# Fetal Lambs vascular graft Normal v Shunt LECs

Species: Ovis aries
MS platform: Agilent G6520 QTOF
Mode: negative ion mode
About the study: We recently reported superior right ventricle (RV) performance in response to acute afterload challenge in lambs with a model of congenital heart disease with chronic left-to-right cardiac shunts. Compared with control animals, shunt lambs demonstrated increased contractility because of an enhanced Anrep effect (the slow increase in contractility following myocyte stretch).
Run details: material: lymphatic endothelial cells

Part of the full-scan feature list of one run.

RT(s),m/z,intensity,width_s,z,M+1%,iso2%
214,114.056,2.7e4,86,-,-,-
214,175.043,6.6e3,101,-,-,-
215,367.105,1.4e4,54,-,-,-
216,333.206,8.0e3,12,1,24,-
219,157.123,3.1e4,15,1,11,-
219,344.134,1.5e4,18,1,23,-
219,147.045,1.4e4,30,-,-,-
220,164.071,1.7e5,29,1,11,1
220,253.124,1.0e4,31,-,-,-
220,328.111,5.8e3,10,-,-,-
221,148.044,2.1e4,19,1,11,-
225,129.056,2.8e4,13,-,-,-
226,171.102,5.8e3,20,1,17,-
227,487.174,5.5e4,15,1,25,26
227,204.981,2.6e4,22,1,9,-
227,143.107,8.1e3,16,-,-,-
228,498.288,1.7e4,15,1,30,12
229,187.134,1.2e4,17,1,13,-
230,307.112,5.5e5,14,1,17,6
230,615.230,7.0e4,10,1,35,16
230,229.135,4.6e4,14,1,17,2
230,233.093,1.2e4,15,1,15,-
230,637.212,1.0e4,11,1,34,21
230,446.173,9.1e3,15,1,25,9
230,838.558,7.0e3,14,1,50,22
230,564.214,6.3e3,14,1,32,11
231,836.543,1.2e4,14,1,50,-
231,329.095,6.6e3,21,-,-,-
232,834.528,1.3e4,14,1,56,-
232,810.529,9.0e3,16,1,52,-
233,370.109,7.6e3,12,-,-,-
234,812.543,6.4e3,16,1,46,-
238,788.544,1.9e4,18,1,48,15
242,235.006,6.5e3,49,-,-,-
244,242.175,1.1e4,13,1,24,-
246,202.108,1.2e4,15,-,-,-
247,192.066,7.6e4,13,1,13,2
247,372.131,7.9e3,12,-,-,-
249,448.305,7.4e3,15,-,-,-
259,221.013,8.1e3,26,-,-,-
260,166.019,5.9e3,14,-,-,-
261,203.082,1.5e4,37,-,-,-
261,147.059,7.8e3,13,-,-,-
272,128.037,1.1e4,15,-,-,-
272,402.163,6.0e3,9,-,-,-
273,145.062,2.8e5,16,1,6,-
273,127.051,3.1e4,17,-,-,-
273,475.162,9.6e3,10,1,27,-
274,313.112,5.5e4,8,1,13,3
274,335.095,7.8e3,6,-,-,-
274,481.162,7.3e3,8,-,-,-
274,292.058,6.5e3,6,-,-,-
275,167.044,2.0e4,13,-,-,-
275,306.103,1.0e4,6,-,-,-
276,284.121,6.6e4,8,1,14,-
276,423.182,1.2e4,8,1,20,-
276,303.130,9.0e3,7,1,20,-
276,156.064,8.9e3,7,-,-,-
276,452.171,7.1e3,4,-,-,-
276,295.123,6.8e3,4,-,-,-
277,255.132,9.7e4,8,1,12,-
277,180.065,9.2e3,17,-,-,-
277,323.117,8.7e3,8,-,-,-
277,352.107,5.8e3,8,-,-,-
279,184.059,5.1e4,10,1,9,-
279,337.133,1.2e4,9,1,21,-
279,366.122,8.1e3,8,1,23,-
279,405.120,7.5e3,7,1,26,-
280,124.007,2.9e4,23,-,-,-
280,213.049,2.3e4,12,1,12,-
280,419.134,1.1e4,11,-,-,-
280,266.060,7.1e3,11,-,-,-
280,487.120,6.3e3,6,-,-,-
281,198.074,1.2e5,15,1,8,-
281,280.076,1.7e4,16,1,14,-
281,501.135,8.2e3,9,-,-,-
281,448.125,7.0e3,11,-,-,-
281,246.074,7.0e3,18,-,-,-
281,416.049,5.9e3,11,-,-,-
281,235.014,5.9e3,11,-,-,-
282,430.065,1.4e4,12,1,17,-
282,348.063,1.4e4,12,1,17,-
282,389.111,6.5e3,16,-,-,-
283,512.067,9.3e3,12,-,-,-
283,594.069,6.6e3,11,-,-,-
284,127.001,4.5e4,17,1,6,-
284,362.078,2.6e4,14,-,-,-
284,174.030,2.4e4,19,-,-,-
284,526.083,1.3e4,15,-,-,-
284,377.058,6.9e3,14,-,-,-
284,459.058,6.2e3,13,-,-,-
285,227.065,5.5e4,17,-,-,-
285,373.009,2.7e4,15,-,-,-
285,444.081,2.2e4,16,-,-,-
285,291.006,1.6e4,15,-,-,-
285,391.071,1.4e4,14,-,-,-
285,309.068,1.3e4,15,-,-,-
285,473.074,1.1e4,14,-,-,-
285,608.085,8.8e3,15,-,-,-
285,209.004,8.0e3,16,-,-,-
285,440.996,6.7e3,15,-,-,-
285,358.993,6.5e3,16,-,-,-
285,690.088,6.0e3,15,-,-,-
286,228.083,2.3e4,16,1,11,-
286,176.027,8.3e3,18,-,-,-
286,522.999,6.0e3,15,-,-,-
287,59.015,4.8e4,16,-,-,-
287,982.016,1.6e4,10,-,-,-
287,537.014,1.5e4,14,1,20,-
287,619.018,1.0e4,16,-,-,-
287,555.076,8.9e3,13,-,-,-
287,701.019,7.8e3,14,1,27,-
287,420.039,7.0e3,14,-,-,-
287,474.088,6.0e3,14,-,-,-
288,455.012,2.0e4,16,1,15,-
288,205.017,7.9e3,14,-,-,-
288,392.085,6.4e3,15,-,-,-
289,141.017,2.4e5,16,1,5,-
289,203.021,2.1e4,15,-,-,-
289,715.036,8.5e3,13,-,-,-
289,806.987,7.7e3,55,-,-,-
289,249.030,5.9e3,6,-,-,-
290,387.025,6.0e4,14,1,12,-
290,305.022,4.9e4,14,1,11,-
290,257.075,2.1e4,13,1,13,-
290,157.012,1.1e4,13,-,-,-
291,980.010,3.8e5,14,1,22,-
291,223.020,2.7e4,14,1,9,-
291,955.975,8.0e3,18,-,-,-
292,469.028,4.0e4,13,1,16,-
292,805.981,2.9e4,17,-,-,-
292,551.030,2.5e4,13,-,-,-
292,633.033,1.5e4,13,-,-,-
292,880.018,6.8e3,17,1,36,-
292,207.009,6.4e3,15,-,-,-
292,485.022,6.2e3,12,-,-,-
294,966.014,5.1e4,7,-,-,-
294,364.979,1.1e4,10,-,-,-
294,253.030,1.0e4,10,-,-,-
294,403.018,8.9e3,12,-,-,-
294,235.009,6.8e3,13,-,-,-
294,282.975,5.9e3,10,-,-,-
295,982.032,1.4e4,7,-,-,-
296,305.069,4.8e4,9,-,-,-
296,59.046,4.5e4,19,-,-,-
296,469.070,3.8e4,15,-,-,-
296,551.071,2.4e4,7,-,-,-
296,431.009,9.6e3,20,-,-,-
296,388.075,7.0e3,9,-,-,-
297,363.027,3.2e4,9,-,-,-
297,527.031,1.7e4,6,1,18,-
297,349.011,9.6e3,9,-,-,-
297,595.013,6.6e3,8,-,-,-
297,209.048,6.1e3,18,-,-,-
298,365.021,1.2e4,23,-,-,-
298,609.028,1.1e4,7,1,19,-
298,447.025,9.7e3,9,-,-,-
298,691.026,7.7e3,9,1,33,-
298,283.020,7.1e3,23,-,-,-
298,235.053,6.6e3,6,-,-,-
299,445.028,2.4e4,7,-,-,-
299,880.048,6.3e3,4,-,-,-
300,119.075,1.9e4,23,-,-,-
300,281.023,1.8e4,23,-,-,-
300,393.034,1.2e4,23,-,-,-
300,475.039,1.0e4,9,-,-,-
300,485.065,6.9e3,6,-,-,-
300,666.988,5.8e3,9,-,-,-
301,117.011,6.5e4,23,1,3,35
301,338.984,1.6e4,9,-,-,-
301,157.053,1.1e4,23,-,-,-
301,311.035,7.7e3,9,-,-,-
301,504.990,6.8e3,9,-,-,-
302,171.070,9.7e4,23,1,7,2
302,253.075,1.3e4,20,-,-,-
305,199.019,8.3e3,23,-,-,-
306,365.084,1.1e4,23,-,-,-
306,502.979,9.9e3,13,-,-,-
306,368.990,7.0e3,13,-,-,-
307,147.024,6.0e4,23,-,-,-
307,89.061,2.8e4,23,-,-,-
307,447.078,1.4e4,10,1,17,-
307,560.939,5.9e3,15,-,-,-
309,201.082,1.1e5,19,1,8,-
309,149.021,2.0e4,23,-,-,-
309,283.083,6.2e3,9,-,-,-
309,258.976,6.0e3,23,-,-,-
310,478.936,6.9e3,13,-,-,-
311,340.977,1.2e4,13,-,-,-
311,207.053,6.7e3,23,-,-,-
311,562.930,6.2e3,7,-,-,-
311,450.990,5.9e3,13,-,-,-
311,241.014,5.8e3,23,-,-,-
312,338.980,1.8e4,13,-,-,-
312,221.067,9.9e3,23,-,-,-
312,256.978,8.8e3,23,-,-,-
312,398.935,8.6e3,13,-,-,-
312,480.935,6.3e3,18,-,-,-
313,806.002,3.1e4,13,-,-,-
313,257.119,1.3e4,13,1,13,-
